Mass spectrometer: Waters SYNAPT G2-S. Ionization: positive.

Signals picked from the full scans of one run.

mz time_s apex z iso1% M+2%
170.130 390 4.7e2 - - -
833.588 390 4.6e2 - - -
280.096 390 4.3e2 - - -
792.549 390 3.6e2 - - -
371.062 390 3.3e2 - - -
765.515 390 3.2e2 - - -
427.388 390 3.1e2 - - -
335.109 393 1.4e3 - - -
810.590 393 7.5e2 - - -
651.372 393 7.1e2 - - -
524.366 393 5.6e2 - - -
523.355 393 5.4e2 - - -
796.520 393 4.7e2 - - -
798.538 393 4.1e2 - - -
801.681 393 4.1e2 - - -
653.386 393 4.1e2 - - -
848.779 393 3.9e2 - - -
794.720 393 3.1e2 - - -
669.331 398 1.2e3 - - -
282.048 398 1.2e3 - - -
667.312 398 7.3e2 - - -
661.300 398 7.0e2 - - -
547.356 401 1.2e3 - - -
643.312 401 1.1e3 - - -
132.081 401 1.1e3 - - -
525.368 401 9.3e2 - - -
659.284 401 9.2e2 - - -
140.107 401 8.0e2 - - -
142.065 401 7.5e2 - - -
115.054 401 5.9e2 - - -
768.552 401 5.2e2 - - -
342.018 401 3.2e2 - - -
734.565 401 3.1e2 - - -
388.391 401 2.6e2 - - -
256.097 406 1.4e3 - - -
281.008 406 1.3e3 - - -
361.364 406 1.1e3 - - -
180.099 406 1.0e3 - - -
334.338 406 7.7e2 - - -
230.138 406 7.5e2 - - -
497.342 406 7.1e2 - - -
834.606 406 7.0e2 - - -
783.575 406 6.5e2 - - -
160.076 406 5.3e2 - - -
148.133 406 5.3e2 - - -
604.536 406 4.8e2 - - -
283.175 406 4.7e2 - - -
766.535 406 3.7e2 - - -
204.113 406 3.2e2 - - -
102.091 406 2.9e2 - - -
814.621 406 2.7e2 - - -
310.201 410 1.4e3 - - -
848.761 410 1.2e3 - - -
496.337 410 1.2e3 - - -
252.170 410 1.1e3 - - -
808.586 410 1.0e3 - - -
784.581 410 1.0e3 - - -
601.512 410 7.8e2 - - -
809.578 410 7.0e2 - - -
835.600 410 6.0e2 - - -
114.893 410 5.7e2 - - -
810.598 410 5.4e2 - - -
627.535 410 5.4e2 - - -
761.598 410 5.2e2 - - -
459.474 410 4.7e2 - - -
415.254 410 3.6e2 - - -
599.502 410 3.5e2 - - -
136.076 410 3.4e2 - - -
841.661 410 3.3e2 - - -
152.107 410 3.3e2 - - -
732.544 410 2.5e2 - - -
192.039 413 1.3e3 - - -
112.896 413 1.2e3 - - -
514.333 413 9.7e2 - - -
416.257 413 8.6e2 - - -
144.066 413 8.4e2 - - -
458.466 413 7.8e2 - - -
788.669 413 6.9e2 - - -
813.687 413 5.6e2 - - -
503.105 413 3.9e2 - - -
186.076 418 9.2e2 - - -
639.332 418 6.3e2 - - -
168.066 418 4.7e2 - - -
550.632 418 4.7e2 - - -
453.210 422 4.0e2 - - -
395.165 422 3.9e2 - - -
104.295 422 2.2e2 - - -
109.101 422 1.5e2 - - -
593.329 426 4.8e2 - - -
541.259 426 2.4e2 - - -
459.280 426 1.9e2 - - -
322.082 430 8.6e2 - - -
230.951 430 6.7e2 - - -
148.114 430 2.2e2 - - -
306.080 434 1.3e3 - - -
242.101 434 1.2e3 - - -
110.035 434 1.2e3 - - -
184.097 434 1.0e3 - - -
235.031 434 9.3e2 - - -
212.978 434 7.9e2 - - -
200.076 434 7.6e2 - - -
183.063 434 7.5e2 - - -
360.009 434 7.0e2 - - -
197.005 434 6.8e2 - - -
608.382 434 3.1e2 - - -
118.188 434 3.0e2 - - -
118.146 434 2.6e2 - - -
118.264 434 2.6e2 - - -
306.307 434 2.4e2 - - -
103.076 434 2.2e2 - - -
118.335 438 5.4e2 - - -
158.013 438 2.4e2 - - -
347.183 438 2.4e2 - - -
537.172 438 2.0e2 - - -
150.059 441 6.3e2 - - -
118.316 441 6.3e2 - - -
104.053 441 5.6e2 - - -
118.290 441 4.3e2 - - -
515.538 441 4.1e2 - - -
118.249 441 3.2e2 - - -
118.282 441 3.1e2 - - -
160.902 446 1.2e3 - - -
278.065 446 9.7e2 - - -
355.262 446 7.9e2 - - -
725.228 446 6.7e2 - - -
260.150 446 6.4e2 - - -
415.038 446 6.3e2 - - -
200.127 446 6.0e2 - - -
188.005 446 3.5e2 - - -
305.156 446 3.0e2 - - -
256.965 446 3.0e2 - - -
706.128 446 2.9e2 - - -
162.901 446 2.8e2 - - -
371.222 446 2.4e2 - - -
210.186 446 2.2e2 - - -
740.464 446 1.8e2 - - -
222.170 449 8.7e2 - - -
688.208 449 4.9e2 - - -
804.239 449 3.9e2 - - -
283.119 449 3.6e2 - - -
335.110 449 2.2e2 - - -
116.968 454 9.9e2 - - -
220.083 454 6.2e2 - - -
368.425 454 3.6e2 - - -
710.205 454 2.3e2 - - -
238.094 458 7.6e2 - - -
181.034 458 6.2e2 - - -
762.204 458 5.0e2 - - -
356.073 458 4.6e2 - - -
176.129 458 4.1e2 - - -
636.912 458 4.0e2 - - -
237.195 458 3.0e2 - - -
240.117 458 3.0e2 - - -
176.107 458 2.8e2 - - -
241.271 458 2.7e2 - - -
118.101 458 2.0e2 - - -
209.173 462 1.2e3 - - -
495.924 462 1.2e3 - - -
721.508 462 9.1e2 1 53 -
803.239 462 8.7e2 - - -
179.034 462 7.7e2 - - -
642.922 462 7.6e2 - - -
751.234 462 6.4e2 - - -
689.200 462 5.9e2 - - -
120.982 462 5.9e2 - - -
489.916 462 5.4e2 - - -
388.396 462 4.3e2 - - -
111.092 462 2.3e2 - - -
721.501 466 1.0e3 1 47 -
273.167 466 7.1e2 - - -
350.927 466 6.2e2 - - -
209.201 466 5.4e2 - - -
477.297 466 5.1e2 - - -
763.219 466 5.0e2 - - -
821.868 466 4.9e2 - - -
787.664 466 4.3e2 - - -
322.209 466 3.8e2 - - -
660.888 466 2.5e2 - - -
432.280 466 2.5e2 - - -
556.441 466 2.3e2 - - -
354.240 466 2.3e2 - - -
204.114 466 2.1e2 - - -
178.043 469 1.4e3 - - -
283.122 469 1.3e3 - - -
132.102 469 9.5e2 - - -
751.228 469 7.2e2 - - -
124.087 469 6.5e2 - - -
487.506 469 4.9e2 - - -
195.185 469 4.4e2 - - -
331.207 469 4.4e2 - - -
184.074 469 2.1e2 - - -
408.938 469 2.0e2 - - -
836.230 474 9.6e2 - - -
620.931 474 6.4e2 - - -
658.892 474 6.2e2 - - -
346.309 474 6.0e2 - - -
527.871 474 5.6e2 - - -
261.132 474 4.5e2 - - -
214.253 474 4.4e2 - - -
369.383 474 3.8e2 - - -
